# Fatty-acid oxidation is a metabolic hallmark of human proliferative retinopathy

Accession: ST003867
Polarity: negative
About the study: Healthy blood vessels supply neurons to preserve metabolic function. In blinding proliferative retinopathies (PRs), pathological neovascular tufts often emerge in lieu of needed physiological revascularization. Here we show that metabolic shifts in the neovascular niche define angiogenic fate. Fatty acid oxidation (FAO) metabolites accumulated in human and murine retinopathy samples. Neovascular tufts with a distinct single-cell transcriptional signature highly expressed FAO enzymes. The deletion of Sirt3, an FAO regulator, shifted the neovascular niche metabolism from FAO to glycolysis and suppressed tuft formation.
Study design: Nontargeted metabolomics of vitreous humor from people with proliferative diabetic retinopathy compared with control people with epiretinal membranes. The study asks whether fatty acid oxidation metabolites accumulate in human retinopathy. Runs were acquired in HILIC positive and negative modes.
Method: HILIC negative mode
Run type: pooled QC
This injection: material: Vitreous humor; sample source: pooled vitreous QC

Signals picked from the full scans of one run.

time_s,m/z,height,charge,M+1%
84,253.093,2.4e5,-,-
84,175.051,2.3e5,-,-
84,84.009,2.7e5,-,-
84,112.056,2.5e5,-,-
84,287.028,1.4e5,-,-
85,166.080,2.7e5,-,-
85,112.056,2.1e5,-,-
86,276.120,1.5e5,-,-
86,241.039,4.9e5,-,-
86,163.054,2.9e5,-,-
86,224.027,2.1e5,-,-
86,175.036,1.8e5,-,-
86,212.061,3.3e5,-,-
86,163.067,2.9e5,-,-
86,212.092,2.1e5,-,-
87,199.038,1.4e6,-,-
87,151.040,6.3e5,-,-
87,147.030,5.2e5,-,-
87,141.001,1.9e5,-,-
87,100.934,1.0e6,-,-
87,83.014,3.0e5,-,-
87,201.035,4.6e5,-,-
88,163.070,2.2e5,-,-
88,146.966,1.7e5,-,-
88,239.078,1.6e5,-,-
88,224.086,1.6e6,-,-
88,233.155,1.0e6,1,18
88,257.078,5.7e5,-,-
89,163.007,5.0e5,-,-
89,285.119,2.5e5,-,-
89,283.078,1.9e5,-,-
90,113.024,1.4e6,-,-
90,339.112,6.6e5,-,-
90,163.007,5.0e5,-,-
90,265.075,2.1e5,-,-
90,185.043,4.6e5,-,-
90,256.059,4.8e5,-,-
90,371.138,3.6e5,-,-
90,321.102,2.5e5,-,-
90,212.057,1.6e5,-,-
91,163.055,2.8e5,-,-
91,71.014,1.2e6,-,-
91,76.970,1.1e6,-,-
91,301.006,3.8e5,-,-
91,225.025,2.1e5,-,-
91,225.087,2.7e5,-,-
91,175.052,1.6e5,-,-
91,154.947,9.9e5,-,-
92,329.135,2.2e5,-,-
92,141.001,1.9e5,-,-
92,163.055,2.9e5,-,-
92,258.056,1.8e5,-,-
92,175.035,1.5e5,-,-
93,71.014,1.5e6,-,-
93,143.035,7.9e5,-,-
93,264.160,6.3e5,1,20
93,210.070,1.9e5,-,-
93,245.064,5.6e5,1,11
93,129.019,1.8e5,-,-
93,130.087,1.4e5,-,-
93,154.947,9.9e5,-,-
93,100.934,9.1e5,-,-
93,131.035,8.0e5,-,-
93,222.098,4.2e5,-,-
93,137.036,3.5e5,-,-
93,143.046,2.1e5,-,-
94,111.020,1.2e6,-,-
94,175.051,1.5e5,-,-
95,153.017,3.0e5,-,-
95,83.014,2.9e5,-,-
95,142.066,1.8e5,-,-
95,152.065,5.7e5,-,-
95,100.040,1.4e5,-,-
95,100.934,8.9e5,-,-
95,143.035,1.1e6,-,-
95,220.083,1.8e5,-,-
96,125.024,1.7e5,-,-
96,154.062,1.4e5,-,-
97,186.056,3.3e5,-,-
97,211.082,1.7e5,-,-
97,305.055,1.4e5,-,-
97,114.028,2.3e5,-,-
97,141.001,1.9e5,-,-
97,233.078,1.8e5,-,-
98,94.981,1.6e6,-,-
98,76.970,1.3e6,-,-
98,149.046,7.1e5,-,-
99,130.944,5.9e5,-,-
99,109.996,2.3e5,-,-
100,76.970,1.2e6,-,-
100,200.057,2.2e5,-,-
100,193.018,1.6e5,-,-
100,123.012,1.4e6,-,-
100,85.029,1.0e6,-,-
100,100.934,1.0e6,-,-
100,212.067,7.9e5,-,-
100,281.036,3.3e5,-,-
101,149.046,8.7e5,-,-
101,130.944,6.9e5,-,-
101,303.084,2.0e5,-,-
101,125.024,3.3e5,-,-
101,112.052,2.0e5,-,-
101,279.039,1.1e6,-,-
101,94.981,1.6e6,-,-
101,244.065,6.5e5,-,-
101,114.028,3.2e5,-,-
101,423.126,1.6e5,-,-
102,302.045,2.7e5,-,-
102,90.986,8.2e5,-,-
102,110.025,1.6e5,-,-
103,131.035,1.6e6,-,-
103,85.029,1.3e6,1,7
103,306.058,3.4e5,-,-
103,102.028,1.9e5,-,-
103,160.912,2.6e5,-,-
104,238.039,2.1e5,-,-
104,212.059,1.6e5,-,-
104,83.014,2.9e5,-,-
104,141.001,1.6e5,-,-
105,125.024,5.6e5,-,-
105,95.014,7.9e5,-,-
105,219.046,3.5e5,-,-
106,87.009,1.1e6,-,-
106,100.934,1.1e6,-,-
106,217.048,9.7e5,-,-
106,183.076,3.2e5,-,-
107,107.035,4.8e5,-,-
107,125.024,6.7e5,-,-
107,223.020,3.5e5,-,-
107,154.062,1.8e5,-,-
107,244.094,2.4e5,-,-
107,101.934,1.6e5,-,-
107,368.125,1.5e5,-,-
107,245.043,1.4e5,-,-
108,119.017,3.5e5,-,-
108,97.029,2.9e5,-,-
108,201.026,1.7e5,-,-
108,153.017,9.0e5,-,-
108,369.121,5.5e5,-,-
108,83.014,4.7e5,-,-
109,83.014,5.2e5,-,-
109,143.021,1.4e5,-,-
109,125.024,9.5e5,-,-
109,264.160,2.7e5,-,-
110,98.036,1.7e5,-,-
110,181.080,1.6e5,-,-
110,160.912,2.5e5,-,-
111,212.089,2.7e5,-,-
111,212.061,2.7e5,-,-
111,102.028,7.2e5,-,-
111,170.119,3.1e5,-,-
111,255.144,1.7e5,-,-
111,361.136,1.7e5,-,-
112,125.024,1.3e6,-,-
112,100.934,1.2e6,-,-
112,171.139,1.5e5,-,-
112,350.182,2.2e5,-,-
112,264.073,1.8e5,-,-
113,83.014,1.1e6,-,-
113,181.063,1.6e5,-,-
113,125.024,1.5e6,-,-
113,107.035,1.4e6,-,-
113,179.045,2.4e5,-,-
113,113.028,2.3e5,-,-
113,164.058,2.6e5,-,-
114,179.048,6.6e5,-,-
115,156.991,3.3e5,-,-
115,547.169,2.1e5,-,-
115,255.072,1.4e5,-,-
115,102.028,1.2e6,-,-
115,118.981,3.4e5,-,-
115,143.029,1.5e5,-,-
116,105.019,3.6e5,-,-
116,212.085,6.9e5,-,-
116,449.291,1.4e5,-,-
117,83.014,1.4e6,1,5
117,256.236,1.5e5,-,-
117,179.048,9.5e5,-,-
117,161.038,2.1e5,-,-
117,179.002,3.0e5,-,-
117,113.020,2.4e5,-,-
117,179.040,1.4e5,-,-
118,214.082,5.3e5,-,-
118,385.071,3.4e5,-,-
118,182.064,1.5e5,-,-
118,153.017,9.4e5,-,-
118,218.033,5.2e5,-,-
118,241.082,1.9e5,-,-
118,419.087,1.6e5,-,-
118,117.019,1.6e5,-,-
118,115.040,8.6e5,-,-
118,87.045,8.2e5,-,-
118,113.028,5.8e5,-,-
118,321.081,4.6e5,-,-
118,226.065,1.5e5,-,-
118,441.123,1.5e5,-,-
119,179.064,1.1e6,-,-
119,119.039,3.5e5,-,-
119,201.038,4.5e5,-,-
119,121.039,4.2e5,-,-
119,72.993,3.3e5,-,-
119,179.133,1.7e5,-,-
119,86.033,4.5e5,-,-
119,517.160,3.2e5,-,-
119,144.038,1.6e6,-,-
119,402.079,1.6e6,-,-
119,132.038,6.9e5,-,-
119,150.049,5.4e5,-,-
119,103.029,2.6e5,-,-
119,119.031,2.5e5,-,-
119,103.004,2.4e5,-,-
119,178.981,1.6e5,-,-
120,269.088,9.2e5,-,-
120,240.081,8.8e5,-,-
120,115.029,3.6e5,-,-
120,381.102,2.7e5,-,-
120,403.072,2.6e5,-,-
120,242.176,6.1e5,-,-
120,298.990,3.6e5,-,-
120,595.138,2.3e5,-,-
121,163.050,4.3e5,-,-
121,88.012,2.2e5,-,-
121,360.123,1.4e6,1,28
121,99.045,6.4e5,-,-
121,171.028,3.3e5,-,-
121,264.160,2.5e5,-,-
121,216.036,1.4e6,-,-
121,73.029,1.3e6,-,-
121,261.059,7.9e5,-,-
121,299.099,6.7e5,-,-
121,385.062,2.9e5,-,-
121,311.169,1.9e5,-,-
121,325.185,1.9e5,-,-
121,323.044,1.8e5,-,-
121,153.188,2.2e5,-,-
122,81.035,4.8e5,-,-
122,75.009,3.8e5,-,-
122,369.111,2.5e5,-,-
122,129.137,1.4e5,-,-
122,102.028,1.6e6,-,-
122,384.069,1.6e6,-,-
122,563.130,1.2e6,1,25
122,115.040,9.3e5,-,-
122,221.012,5.2e5,-,-
122,407.281,3.1e5,-,-
122,96.017,2.8e5,-,-
122,463.328,2.8e5,-,-
122,116.072,2.0e5,-,-
122,97.029,9.4e5,-,-
122,126.028,2.0e5,-,-
122,178.087,1.6e5,-,-
122,305.082,1.6e5,-,-
122,88.004,1.5e5,-,-
122,407.436,1.5e5,-,-
122,464.331,1.5e5,-,-
122,280.979,1.6e5,-,-
123,225.062,1.2e6,-,-
123,221.067,6.4e5,-,-
123,119.040,2.4e5,-,-
123,133.039,1.5e5,-,-
123,179.050,9.3e5,-,-
123,133.051,1.8e5,-,-
123,528.998,1.5e5,-,-
123,103.040,1.4e5,-,-
123,403.082,3.7e5,-,-
123,435.297,3.6e5,-,-
123,479.053,3.5e5,-,-
123,145.039,2.4e5,-,-
123,714.396,1.4e5,-,-
123,148.991,6.8e5,-,-
123,86.033,3.9e5,-,-
123,275.054,3.6e5,-,-
123,265.148,2.7e5,-,-
123,355.107,1.9e5,-,-
123,195.086,1.4e5,-,-
124,100.156,2.7e5,-,-
124,79.650,2.8e5,-,-
124,226.065,1.6e5,-,-
124,178.979,1.4e5,-,-
124,113.028,6.2e5,-,-
124,71.050,1.7e5,-,-
125,228.160,2.5e5,-,-
125,211.065,1.7e5,-,-
125,113.029,2.8e5,-,-
125,212.062,2.4e5,-,-
125,89.027,4.7e5,-,-
126,99.009,3.5e5,-,-
126,293.176,2.5e5,-,-
126,115.921,1.8e5,-,-
126,113.020,2.4e5,-,-
126,194.082,1.0e6,-,-
126,157.037,5.4e5,-,-
126,112.986,2.0e5,-,-
126,119.039,1.9e5,-,-
126,355.107,1.6e5,-,-
126,99.749,1.4e5,-,-
126,103.040,1.4e5,-,-
127,242.052,1.3e6,-,-
127,309.171,2.5e5,-,-
127,327.181,1.4e5,-,-
127,105.019,3.7e5,-,-
127,341.109,1.8e5,-,-
128,153.017,6.8e5,-,-
128,255.144,1.8e5,-,-
129,84.009,2.2e5,-,-
129,199.171,1.5e5,-,-
129,94.981,1.4e6,-,-
129,107.035,7.2e5,-,-
130,141.001,1.4e5,-,-
130,86.000,2.6e5,-,-
131,244.066,1.5e6,-,-
131,137.036,2.5e5,-,-
131,142.020,6.9e5,-,-
132,153.031,1.4e6,1,8
132,245.066,1.9e5,-,-
132,76.970,1.2e6,-,-
132,212.061,2.0e5,-,-
133,85.029,6.8e5,-,-
133,212.086,6.5e5,-,-
133,123.012,8.3e5,-,-
134,212.092,1.5e5,-,-
134,241.093,2.0e5,-,-
135,119.017,7.6e5,-,-
136,130.087,5.7e5,-,-
136,182.979,1.6e5,-,-
137,130.087,1.0e6,-,-
137,141.001,1.6e5,-,-
137,128.072,2.7e5,-,-
138,146.966,1.4e5,-,-
138,160.912,3.5e5,-,-
138,123.012,9.1e5,-,-
138,299.063,4.6e5,-,-
138,330.998,2.2e5,-,-
139,177.040,1.3e6,-,-
139,168.963,1.3e6,-,-
139,188.978,1.6e5,-,-
139,119.017,8.3e5,-,-
139,90.986,8.4e5,-,-
140,110.993,1.9e5,-,-
140,292.892,1.5e5,-,-
141,119.035,6.3e5,1,4
141,76.970,1.6e6,-,-
141,177.040,1.2e6,-,-
141,157.033,1.9e5,-,-
141,158.119,1.4e5,-,-
142,267.036,5.3e5,-,-
142,175.051,2.9e5,-,-
142,201.989,2.3e5,1,13
142,175.050,2.0e5,-,-
142,131.091,9.6e5,-,-
142,119.017,8.7e5,-,-
142,175.036,2.7e5,-,-
143,88.040,9.0e5,-,-
143,208.935,1.5e5,-,-
143,129.019,2.5e5,-,-
143,177.040,1.3e6,-,-
143,90.986,7.9e5,-,-
143,188.971,6.5e5,-,-
143,286.046,2.1e5,-,-
143,130.082,2.1e5,-,-
143,144.103,1.6e5,-,-
144,175.037,2.7e5,-,-
144,169.963,1.7e5,-,-
144,100.934,7.9e5,-,-
144,88.040,1.4e6,-,-
144,168.963,1.3e6,-,-
144,130.062,6.7e5,-,-
144,155.002,5.8e5,-,-
144,212.060,2.1e5,-,-
145,100.934,7.1e5,-,-
145,109.996,2.8e5,-,-
145,121.030,2.0e5,-,-
145,76.970,1.5e6,-,-
145,377.086,7.4e5,-,-
145,400.092,3.5e5,1,21
145,130.082,2.5e5,-,-
145,132.996,1.5e5,-,-
146,256.236,1.8e5,-,-
146,227.202,1.5e5,-,-
146,404.105,6.3e5,1,18
146,261.059,2.8e5,-,-
146,179.049,1.9e5,-,-
147,100.934,8.1e5,-,-
147,130.083,3.3e5,-,-
147,85.029,1.7e5,-,-
147,130.082,4.8e5,-,-
147,318.069,3.5e5,-,-
147,239.023,3.2e5,-,-
147,326.146,2.1e5,-,-
148,343.163,2.9e5,-,-
148,184.096,2.2e5,-,-
148,226.075,1.8e5,-,-
148,212.067,8.9e5,-,-
148,304.053,6.3e5,1,14
148,283.164,2.7e5,-,-
148,198.075,1.5e5,-,-
149,131.084,2.9e5,-,-
149,86.000,2.4e5,-,-
149,359.120,2.1e5,-,-
149,147.086,2.0e5,-,-
